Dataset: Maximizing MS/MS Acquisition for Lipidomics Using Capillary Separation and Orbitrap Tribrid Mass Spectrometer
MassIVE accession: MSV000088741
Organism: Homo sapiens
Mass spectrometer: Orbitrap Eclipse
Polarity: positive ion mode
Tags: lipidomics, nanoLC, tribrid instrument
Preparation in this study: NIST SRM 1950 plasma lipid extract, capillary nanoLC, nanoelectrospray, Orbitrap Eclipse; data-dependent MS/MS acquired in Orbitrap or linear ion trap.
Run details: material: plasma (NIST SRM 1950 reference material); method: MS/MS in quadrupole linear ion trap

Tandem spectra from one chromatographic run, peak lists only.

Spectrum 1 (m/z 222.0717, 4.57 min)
209.019|11
205.040|14
177.043|7
149.065|100
123.042|3
121.158|4
93.073|14
92.010|3
91.040|22
74.972|10
74.016|3
73.015|24
69.043|4
56.970|4

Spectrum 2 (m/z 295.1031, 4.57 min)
284.126|10
283.721|10
282.038|12
280.057|19
229.915|9
227.977|100
227.086|55
226.028|45
99.047|19
92.984|11
91.897|12
91.072|19
88.097|10
81.023|11
74.944|11
73.958|18
72.953|24
56.940|14

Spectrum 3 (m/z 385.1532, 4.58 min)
301.029|32
298.795|8
297.202|9
241.002|45
239.853|8
239.139|22
228.828|12
226.986|100
225.946|29
224.988|55
223.090|36
221.920|9
221.070|20
166.945|23
150.932|8
148.909|24
91.039|26
72.989|18

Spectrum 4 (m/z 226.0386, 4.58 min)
209.127|6
123.053|4
121.050|3
95.101|4
90.964|29
84.890|13
83.038|49
72.999|19
69.042|4
56.987|4
55.013|100

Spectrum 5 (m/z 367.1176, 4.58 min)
349.971|5
316.981|5
262.929|5
245.022|42
244.064|32
226.973|28
226.105|21
225.768|6
184.115|5
158.977|5
120.897|4
101.899|6
101.067|100
86.998|7
85.939|5
84.927|16
58.986|9
57.035|6

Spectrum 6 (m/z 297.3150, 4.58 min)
282.994|13
280.940|8
229.021|12
226.967|100
226.177|6
225.840|8
225.061|37
111.087|5
93.042|9
91.032|32
85.118|5
82.978|7
81.080|8
75.038|6
72.939|20
69.002|15
56.930|17
54.897|16

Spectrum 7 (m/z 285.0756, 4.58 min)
270.880|26
268.934|100
243.879|50
226.068|37
202.068|19
160.058|20
144.098|40
143.067|38
142.038|38
99.038|68
88.032|21
84.952|57
84.017|33
80.953|23
71.037|21
62.888|20
57.036|32
55.012|24

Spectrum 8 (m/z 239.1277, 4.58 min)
221.088|100
163.039|5
150.933|9
148.945|7
132.984|7
123.095|10
119.114|5
105.025|15
95.009|11
91.049|64
88.993|18
85.006|5
83.005|7
73.033|32
70.998|4
68.970|9
59.043|6
56.916|19

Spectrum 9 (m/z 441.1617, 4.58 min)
392.312|20
391.777|10
353.178|12
335.063|100
291.724|12
285.211|27
284.121|15
234.176|10
217.091|10
216.134|58
202.075|27
184.160|22
158.995|10
123.039|37
102.075|55
99.032|22
84.064|8
81.084|15

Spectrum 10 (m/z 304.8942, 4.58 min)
246.129|5
245.031|5
215.024|4
201.981|9
164.050|100
155.950|3
144.962|6
143.007|4
123.130|14
102.106|18
95.047|4
90.893|9
81.054|8

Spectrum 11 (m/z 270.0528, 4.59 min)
253.069|5
234.264|5
227.973|11
198.976|5
163.918|11
158.159|35
140.015|5
136.079|4
133.986|6
124.102|6
100.036|57
98.998|100
88.057|6
81.018|9
71.076|13
57.012|20
55.942|4
54.934|39

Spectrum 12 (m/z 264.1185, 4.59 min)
246.254|26
241.099|11
222.926|12
222.083|100
206.170|8
205.866|7
205.083|7
204.067|76
162.161|7
161.851|7
152.059|9
144.123|13
123.102|15
113.131|7
109.951|7
105.103|11
81.090|12
56.949|12

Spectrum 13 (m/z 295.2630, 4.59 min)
227.012|15
225.049|100
91.023|25
72.986|21

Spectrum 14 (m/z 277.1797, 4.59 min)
261.089|18
260.240|29
236.074|100
221.839|22
214.056|23
202.079|65
187.026|18
175.226|26
171.191|17
169.039|29
163.946|31
159.128|17
136.917|16
99.072|36
85.032|22
69.061|20
57.968|45
56.898|34

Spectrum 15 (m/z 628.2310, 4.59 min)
370.066|30
354.996|50
300.939|41
298.986|32
298.026|31
297.203|40
296.885|59
296.155|47
240.913|63
240.024|70
238.940|66
226.953|81
226.097|30
224.942|66
223.068|100
221.833|31
168.882|27
90.954|26

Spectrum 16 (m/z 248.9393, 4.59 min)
231.144|10
220.892|23
213.052|12
203.008|11
193.090|100
176.126|13
174.985|12
161.030|66
160.015|23
148.978|12
137.109|11
133.034|15
123.108|11
117.987|51
94.995|13
80.917|11
58.982|19
56.968|28

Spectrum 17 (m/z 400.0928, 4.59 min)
383.035|28
353.884|23
347.101|21
300.086|37
281.205|16
258.951|51
213.984|20
212.850|40
200.096|50
199.080|100
185.045|22
182.976|16
142.939|19
110.950|36
101.132|37
88.032|73
83.112|34
56.957|68

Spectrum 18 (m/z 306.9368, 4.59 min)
289.256|20
288.818|17
271.027|21
247.093|14
242.959|22
213.249|28
212.915|23
170.970|30
165.946|12
149.027|21
121.031|67
109.065|12
102.107|18
98.983|16
91.005|100
84.058|18
83.025|13
58.954|14

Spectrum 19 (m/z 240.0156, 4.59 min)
221.972|74
213.921|14
212.103|17
184.189|38
183.885|34
180.121|19
158.002|34
124.976|100
116.837|30
105.085|15
104.058|16
103.006|18
99.043|33
91.907|28
90.940|39
88.900|29
73.003|46
44.950|27

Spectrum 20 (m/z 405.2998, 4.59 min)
302.140|31
298.155|100
297.171|17
242.119|36
241.058|33
240.189|50
229.145|19
228.056|47
227.067|51
226.010|68
225.072|45
224.052|43
223.076|41
222.014|23
151.094|19
150.055|19
148.972|67
71.098|37

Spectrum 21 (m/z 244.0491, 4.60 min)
226.106|33
216.040|9
203.056|6
164.039|21
159.892|23
144.130|10
123.079|8
112.014|6
102.982|20
102.086|19
87.012|6
84.937|100
83.055|77
81.044|5
72.924|23
61.915|6
56.949|7
54.941|72

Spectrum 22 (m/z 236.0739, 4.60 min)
220.266|7
219.095|100
180.140|53
179.158|22
176.061|9
158.997|11
140.945|67
133.990|6
102.126|8
95.081|48
92.969|6
91.081|6
86.008|11
84.916|20
76.941|14
58.949|11
58.047|22
56.955|73

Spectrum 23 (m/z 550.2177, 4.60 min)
372.163|61
371.156|38
300.202|29
299.853|39
298.174|24
296.092|35
241.960|41
240.966|70
240.047|100
239.053|68
227.057|68
226.173|40
224.936|28
223.149|39
222.044|38
220.992|54
149.038|30
72.982|24

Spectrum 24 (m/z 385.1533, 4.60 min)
302.052|25
299.971|16
299.242|16
247.086|50
242.107|18
240.872|14
240.060|18
227.934|29
227.103|29
226.745|19
225.945|32
225.017|15
147.022|37
129.019|100
111.019|65
101.009|23
71.005|20
56.996|17

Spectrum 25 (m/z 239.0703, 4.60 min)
221.023|100
167.065|6
164.945|6
163.173|6
150.963|7
133.160|14
123.100|17
109.119|12
105.073|21
94.982|8
91.027|60
88.995|31
81.111|8
73.006|50
71.021|9
69.049|8
58.988|8
56.992|17

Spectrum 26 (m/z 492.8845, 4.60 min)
492.885|35
446.787|8
442.776|12
433.261|7
424.956|12
409.355|8
406.837|7
378.872|15
375.061|7
342.303|9
320.227|8
292.972|8
288.802|100
220.976|67
216.223|9
159.012|10
124.099|11
91.028|29

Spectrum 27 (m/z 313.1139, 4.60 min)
225.999|5
225.103|100
153.065|5
149.857|21
148.993|25
99.959|4
99.043|13
91.994|37
91.054|65
80.949|43
79.013|5
54.906|89

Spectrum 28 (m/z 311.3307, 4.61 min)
239.060|85
227.023|5
225.041|46
222.947|4
221.094|100
111.069|4
97.103|4
91.005|20
85.088|6
83.016|4
71.100|5
56.925|8

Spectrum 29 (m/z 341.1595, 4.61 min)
326.891|4
220.033|100
202.011|55
193.071|3
163.043|11
158.922|3
145.000|4
143.054|7
123.061|7
115.072|4
105.028|9
101.012|3
90.956|10
73.024|11

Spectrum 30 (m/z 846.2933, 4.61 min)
828.730|10
528.546|17
369.297|32
313.054|16
299.013|28
294.959|42
239.862|12
239.291|48
238.850|100
225.035|44
221.172|73
220.831|47
209.056|10
158.803|10
148.920|38
90.957|15
81.026|10
72.880|22

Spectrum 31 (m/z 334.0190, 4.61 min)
243.900|6
215.129|8
210.942|100
192.823|13
184.180|4
163.948|8
86.079|3
56.985|4

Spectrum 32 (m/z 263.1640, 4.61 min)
245.095|60
234.835|49
217.018|100
206.955|81
203.992|78
202.991|84
195.066|66
147.041|78
135.140|74
124.136|48
121.087|69
118.918|62
107.040|65
105.068|52
94.952|83
85.001|52
69.045|53
56.893|54

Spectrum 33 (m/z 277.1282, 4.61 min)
277.127|100
259.101|13
235.185|90
226.970|10
223.032|13
221.094|22
203.200|10
178.918|9
177.107|16
159.059|26
156.954|40
136.942|14
132.983|17
129.089|16
123.085|11
105.023|8
99.042|14
56.953|37

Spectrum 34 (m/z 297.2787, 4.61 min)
282.910|11
281.044|10
228.995|15
227.011|100
226.042|15
225.105|38
111.026|5
97.027|7
93.030|7
91.066|21
83.072|6
81.012|12
74.991|6
74.026|5
72.984|22
68.979|6
56.990|12
54.958|26

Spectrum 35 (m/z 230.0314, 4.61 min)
212.121|46
201.978|92
185.941|30
184.041|36
173.992|24
147.938|23
129.944|12
115.098|22
107.996|17
101.089|91
100.024|78
89.094|100
86.042|20
72.944|14
70.056|13
69.043|18
57.010|15
54.928|12

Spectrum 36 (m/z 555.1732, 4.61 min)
484.245|48
473.368|74
455.178|51
433.127|50
415.832|65
414.084|58
358.172|68
357.373|47
350.941|59
300.088|100
298.256|45
297.943|95
290.829|48
243.938|44
243.013|64
242.224|66
222.901|47
221.803|68

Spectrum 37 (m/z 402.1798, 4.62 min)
314.069|26
300.114|35
298.930|14
296.129|78
295.065|29
240.055|68
239.013|62
226.007|100
224.975|80
222.083|48
221.070|35
167.953|14
167.015|24
150.016|12
149.067|22
100.060|25
99.062|90
91.043|17

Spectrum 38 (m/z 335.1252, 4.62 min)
319.067|33
318.228|29
277.188|27
244.192|41
230.927|98
226.037|49
213.105|79
163.922|44
161.070|35
151.012|23
149.912|100
127.138|22
109.004|28
91.013|45
89.007|43
84.957|28
71.005|28
56.990|25

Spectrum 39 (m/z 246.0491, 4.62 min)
223.052|21
222.101|10
208.114|7
205.066|23
204.076|20
164.010|45
161.845|20
145.062|7
115.120|100
102.117|26
101.048|15
99.935|7
99.015|24
84.089|19
83.109|8
73.026|7
69.029|48
55.007|7

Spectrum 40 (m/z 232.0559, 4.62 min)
230.115|9
222.008|11
212.013|7
209.027|7
205.993|23
204.105|100
202.082|13
193.869|11
186.171|6
175.934|17
174.031|15
149.946|17
148.031|13
100.045|14
99.003|7
90.954|9
86.014|11
54.997|7

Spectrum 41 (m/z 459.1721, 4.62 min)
360.179|20
300.009|83
298.958|44
296.094|16
246.073|34
239.996|48
239.040|80
227.000|21
226.117|82
225.043|96
222.172|56
221.011|40
216.142|100
168.037|46
167.038|62
149.992|37
149.027|55
91.024|21

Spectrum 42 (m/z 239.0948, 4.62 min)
222.064|100
216.790|16
214.095|19
184.046|34
174.048|15
158.031|23
155.892|26
134.944|39
130.137|12
124.901|78
117.004|73
113.955|13
98.888|62
91.996|38
91.021|43
88.968|25
86.083|82
72.911|37

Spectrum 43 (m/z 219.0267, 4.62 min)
140.997|31
105.053|18
100.084|3
95.001|100
76.959|18

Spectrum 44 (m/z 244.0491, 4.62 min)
226.999|4
222.030|82
204.045|100
202.062|5
173.967|4
165.079|3
163.144|4
160.949|4
144.961|10
139.953|5
126.051|4
100.013|4
99.023|7
84.940|9
84.063|11
83.019|5
55.953|3
54.941|7

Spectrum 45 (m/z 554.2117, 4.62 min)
413.223|37
372.822|39
371.073|65
357.087|28
354.918|33
317.129|24
301.888|27
301.091|22
300.014|21
298.972|62
297.021|48
241.113|100
240.152|68
239.175|35
227.023|39
225.275|37
223.076|96
222.007|32

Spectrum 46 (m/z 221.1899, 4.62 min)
207.021|3
204.054|3
161.094|3
123.097|3
95.043|7
91.005|100
81.105|3
75.044|4
72.993|94
57.963|4

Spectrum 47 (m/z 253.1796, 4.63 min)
236.235|35
229.922|30
213.140|35
211.961|28
180.060|35
159.206|29
157.947|36
150.974|32
141.123|36
131.063|34
120.066|60
100.006|36
99.034|58
96.122|31
95.046|83
86.958|40
86.046|29
56.912|100

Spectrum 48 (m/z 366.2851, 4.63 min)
348.009|6
329.998|7
306.960|9
301.196|7
242.782|8
224.920|15
217.963|7
178.953|7
168.835|7
157.160|34
137.965|14
116.930|8
115.140|11
110.992|7
101.027|100
99.118|7
87.969|14
56.949|63

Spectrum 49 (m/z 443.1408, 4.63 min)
240.111|7
239.150|5
222.052|3
221.078|5
203.168|100
185.075|21
139.016|12
121.110|3
71.020|11
57.032|7

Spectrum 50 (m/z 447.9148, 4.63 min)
431.908|16
430.764|13
362.033|100
361.344|11
361.019|25
360.091|17
344.091|13
342.071|12
320.963|57
318.893|27
210.897|25
208.875|45
167.012|11
149.002|33
98.963|82
92.040|13
91.053|21
74.958|12

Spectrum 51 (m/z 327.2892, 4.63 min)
309.190|11
308.767|4
250.939|10
233.007|28
228.892|4
215.004|5
174.857|10
170.984|4
153.035|11
151.948|5
113.008|5
98.914|100
95.058|5
85.075|4
70.961|4
66.970|6
58.942|6
56.999|10

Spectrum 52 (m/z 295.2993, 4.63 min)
226.991|16
225.056|100
91.030|23
72.999|22

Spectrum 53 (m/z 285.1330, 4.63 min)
269.082|62
267.017|20
243.966|72
226.097|31
216.069|22
160.898|21
159.934|41
144.189|66
143.039|56
142.025|54
98.960|100
89.035|19
88.108|35
84.979|49
84.042|60
80.991|24
56.983|47
54.936|33

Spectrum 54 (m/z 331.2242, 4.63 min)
271.041|10
228.946|8
208.001|4
198.989|4
186.948|4
161.063|6
158.876|3
149.095|4
117.136|11
108.067|17
99.024|100
92.120|3
91.072|8
81.033|5
72.971|6
56.940|3
54.970|8

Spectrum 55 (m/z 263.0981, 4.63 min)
245.250|92
244.825|38
207.162|42
202.923|46
192.983|42
189.202|40
163.085|55
147.137|100
144.941|37
133.156|33
123.026|35
120.976|36
109.075|71
101.088|32
99.034|54
95.104|91
81.102|91
56.969|32

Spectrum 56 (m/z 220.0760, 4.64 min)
205.217|5
202.081|100
142.017|12
140.952|11
106.014|6
105.098|8
96.036|38
95.051|44
78.057|6
77.052|4

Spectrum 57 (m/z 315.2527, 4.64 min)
246.015|16
227.028|17
226.126|34
203.053|34
202.063|21
193.072|23
150.999|13
149.023|31
142.998|13
139.058|38
123.064|46
102.076|100
92.044|21
91.070|44
81.087|33
61.962|12
56.935|20
54.944|40

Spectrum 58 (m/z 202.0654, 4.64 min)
184.129|5
172.031|4
146.053|5
145.009|44
123.059|9
115.105|11
114.106|10
102.095|100
101.037|9
100.078|5
99.064|21
85.040|9
84.088|25
72.959|5
61.973|37
58.006|5
56.904|8
54.966|4

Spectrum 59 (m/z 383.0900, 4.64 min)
332.935|3
327.235|9
319.127|3
295.027|6
259.937|16
246.846|4
242.051|100
233.995|5
215.999|42
207.060|4
202.956|8
159.850|6
157.868|5
126.164|34
81.046|4
56.980|3

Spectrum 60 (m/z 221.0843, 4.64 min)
209.063|13
205.014|17
176.885|7
148.938|100
108.959|3
107.018|5
99.979|4
92.064|4
91.046|29
81.042|3
74.997|10
72.996|30
54.982|4

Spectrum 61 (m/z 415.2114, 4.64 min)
397.707|3
345.072|15
344.728|13
220.081|6
119.064|100
91.058|10
72.978|11

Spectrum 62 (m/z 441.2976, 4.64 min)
352.083|29
341.190|8
184.027|6
140.113|5
102.060|12
98.981|100

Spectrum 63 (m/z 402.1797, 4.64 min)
316.051|25
302.155|35
300.874|30
298.038|81
296.973|26
296.191|21
241.019|100
240.082|27
227.957|49
227.083|86
226.109|34
225.026|32
224.088|44
221.975|30
151.032|22
148.989|48
99.133|25
70.989|31

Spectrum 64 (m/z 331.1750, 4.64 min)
271.064|8
258.853|5
242.017|5
229.010|12
215.087|4
208.037|5
203.188|4
176.825|5
175.046|3
134.981|6
116.900|7
108.035|26
98.989|100
92.077|3
91.006|9
80.950|4
73.034|4
57.031|4

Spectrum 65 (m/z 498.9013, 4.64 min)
485.285|8
471.143|9
452.865|8
430.977|19
403.313|8
380.872|7
367.189|10
362.856|26
301.051|9
298.216|10
294.956|12
289.197|11
284.697|12
226.923|100
216.167|40
184.134|22
158.946|42
90.992|9

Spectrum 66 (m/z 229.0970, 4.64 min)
211.149|3
150.987|5
114.984|11
114.050|13
109.124|4
108.011|17
100.070|100
95.020|4
88.059|8
83.040|4
69.083|18
54.937|8

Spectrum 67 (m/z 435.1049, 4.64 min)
385.084|19
335.287|35
334.685|100
313.153|10
311.968|8
285.116|32
284.212|32
234.229|18
210.801|13
203.001|12
202.068|89
184.045|25
164.042|68
123.077|50
102.090|60
98.974|72
83.977|10
81.062|12

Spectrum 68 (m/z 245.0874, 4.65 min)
223.011|37
221.988|11
217.840|12
204.957|39
203.982|33
201.967|12
189.043|21
164.007|63
161.958|27
146.105|11
115.094|100
112.055|12
102.061|27
100.950|28
99.015|35
97.054|12
84.076|21
69.001|61

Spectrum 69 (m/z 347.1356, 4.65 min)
331.108|33
294.967|15
259.139|23
246.168|18
224.984|75
223.826|25
206.769|13
171.041|13
169.089|58
161.142|21
150.997|12
142.075|19
124.986|38
117.038|36
113.079|33
98.994|100
80.945|22
73.045|16

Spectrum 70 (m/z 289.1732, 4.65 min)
271.197|4
220.889|12
187.131|3
166.005|7
148.102|11
99.028|16
90.947|100
54.939|4

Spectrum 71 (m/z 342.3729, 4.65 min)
299.906|29
289.053|28
201.000|53
176.787|21
173.882|23
141.140|21
124.059|23
110.970|27
102.140|22
100.028|59
95.113|24
91.053|72
84.993|27
80.885|22
73.989|21
72.903|50
71.063|71
56.950|100

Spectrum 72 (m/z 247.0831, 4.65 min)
230.176|48
224.966|100
221.947|14
220.185|23
204.044|43
202.102|15
192.106|11
189.162|11
150.082|17
142.958|10
123.011|15
109.905|12
101.139|16
100.124|13
98.980|12
88.047|11
56.953|17
54.931|18

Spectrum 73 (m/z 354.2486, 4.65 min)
319.176|10
291.015|10
281.933|13
231.054|17
217.186|9
193.203|12
171.878|9
163.823|11
136.945|10
108.999|9
100.934|9
99.938|12
99.125|19
87.068|100
82.987|9
79.939|11
72.903|9
58.960|84

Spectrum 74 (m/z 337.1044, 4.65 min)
268.904|41
215.780|42
197.037|27
171.183|32
155.142|32
137.085|34
125.009|39
123.048|79
121.122|30
102.041|83
99.097|58
94.957|30
91.053|36
87.033|100
80.974|49
64.983|37
58.980|56
56.970|45
